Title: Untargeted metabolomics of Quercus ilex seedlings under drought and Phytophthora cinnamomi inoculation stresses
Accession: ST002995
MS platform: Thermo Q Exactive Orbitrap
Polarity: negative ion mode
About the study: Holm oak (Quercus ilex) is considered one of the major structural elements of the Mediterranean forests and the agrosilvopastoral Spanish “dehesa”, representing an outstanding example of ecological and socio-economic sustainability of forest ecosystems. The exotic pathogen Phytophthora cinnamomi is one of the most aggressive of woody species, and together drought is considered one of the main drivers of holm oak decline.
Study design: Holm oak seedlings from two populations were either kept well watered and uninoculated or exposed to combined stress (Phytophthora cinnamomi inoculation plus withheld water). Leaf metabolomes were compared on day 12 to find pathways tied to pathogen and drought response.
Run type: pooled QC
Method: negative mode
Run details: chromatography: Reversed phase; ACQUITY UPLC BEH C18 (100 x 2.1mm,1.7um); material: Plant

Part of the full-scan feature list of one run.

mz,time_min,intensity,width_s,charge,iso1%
537.2339,7.03,1.9e6,4,1,31
535.2027,7.03,1.7e6,3,1,28
711.3957,7.03,1.4e6,3,1,44
489.1978,7.03,1.2e6,11,-,-
439.2910,7.03,1.1e6,3,-,-
491.2838,7.04,7.3e6,6,1,25
423.2963,7.04,6.3e6,7,1,23
939.6418,7.04,2.5e6,3,-,-
549.2161,7.04,2.0e6,3,1,27
333.1090,7.04,1.1e6,3,-,-
459.1873,7.04,9.7e5,3,-,-
1036.6195,7.04,7.8e5,4,1,44
1001.6421,7.04,1.0e6,3,1,65
1017.6581,7.05,2.2e6,3,1,53
575.1958,7.05,4.1e6,3,1,26
479.1922,7.05,3.0e6,3,1,28
461.2029,7.05,2.7e6,4,1,24
567.2443,7.05,1.5e6,4,1,37
940.6453,7.05,1.3e6,3,1,77
1035.6168,7.05,1.2e6,4,-,-
567.2658,7.05,8.1e5,4,1,26
593.1298,7.06,8.7e6,3,1,32
521.2020,7.06,7.6e6,3,1,28
567.2079,7.06,4.8e6,3,1,29
635.1953,7.06,2.3e6,3,1,29
559.1792,7.06,9.9e5,4,1,26
541.1923,7.06,8.5e5,3,1,40
445.2076,7.07,1.3e6,3,1,24
567.1727,7.07,1.6e6,4,1,28
809.3023,7.07,1.6e6,3,1,49
637.3416,7.07,9.9e5,3,1,36
569.3540,7.08,2.7e6,3,1,29
513.1970,7.08,2.2e6,3,1,27
627.1903,7.08,9.8e5,3,1,26
545.2216,7.08,9.2e5,3,1,24
201.1131,7.08,7.8e5,3,-,-
511.2393,7.08,1.2e6,3,1,23
567.1141,7.08,1.1e6,3,1,26
509.2420,7.08,9.0e5,10,1,36
433.2078,7.09,1.4e6,4,1,23
653.1509,7.09,6.5e6,3,1,38
523.2390,7.09,1.4e6,3,1,27
473.2022,7.09,8.7e5,5,1,24
637.2475,7.10,2.2e6,3,1,31
251.0899,7.10,1.3e6,3,-,-
767.1437,7.10,1.2e6,3,1,36
475.2185,7.10,1.4e6,6,1,27
487.2181,7.10,1.2e6,5,1,27
667.2368,7.10,8.7e5,3,-,-
503.2117,7.10,7.8e5,3,1,28
435.2240,7.11,1.6e6,3,1,23
607.2037,7.11,1.2e6,3,1,40
463.2187,7.11,1.1e6,5,1,33
495.1504,7.11,7.8e5,5,1,33
491.1923,7.12,7.0e6,3,1,28
531.1140,7.12,2.8e6,3,1,29
605.1849,7.12,2.6e6,3,1,29
537.1975,7.12,2.6e6,3,1,29
223.1338,7.12,2.5e6,3,1,12
549.1586,7.12,1.7e6,3,1,29
429.1763,7.12,1.6e6,14,1,25
335.1110,7.12,1.2e6,3,1,19
289.1057,7.12,1.1e6,3,-,-
617.2610,7.12,1.1e6,3,1,30
475.1244,7.13,7.7e5,3,1,25
623.1403,7.13,7.6e6,3,1,34
587.1954,7.13,7.0e6,5,1,26
737.1333,7.13,2.0e6,3,1,41
441.1916,7.13,1.4e6,4,1,24
605.1539,7.13,8.7e5,3,1,44
583.1664,7.14,4.6e6,3,1,27
513.2313,7.14,4.0e6,3,1,24
497.1662,7.14,3.0e6,3,1,27
559.2184,7.14,1.5e6,3,1,31
571.1795,7.14,1.3e6,5,1,27
497.2013,7.14,8.7e5,3,-,-
651.1543,7.14,1.0e6,3,1,31
509.1791,7.14,8.8e5,3,1,31
273.0768,7.15,4.3e6,3,1,17
387.0696,7.15,1.2e6,3,1,18
435.0931,7.15,8.3e5,3,-,-
431.1921,7.15,2.5e6,4,1,22
545.1849,7.16,6.5e6,3,1,22
529.1688,7.16,1.8e6,3,1,21
485.1664,7.16,1.5e6,3,1,27
597.2549,7.16,1.2e6,3,1,40
563.1431,7.16,7.7e5,3,1,25
643.1662,7.16,2.1e6,3,1,38
593.1299,7.17,4.5e6,3,1,32
243.1600,7.17,1.6e6,3,1,13
452.1674,7.17,1.4e6,3,1,26
613.2862,7.17,1.2e6,3,1,46
569.2025,7.17,1.2e6,3,1,31
405.1764,7.17,9.2e5,3,-,-
603.2656,7.17,8.4e5,3,1,31
511.2179,7.18,1.9e6,7,1,24
567.1349,7.18,1.6e6,3,1,24
463.2550,7.18,1.5e6,4,1,27
619.2603,7.18,1.2e6,4,-,-
112.9822,7.18,2.7e6,3,-,-
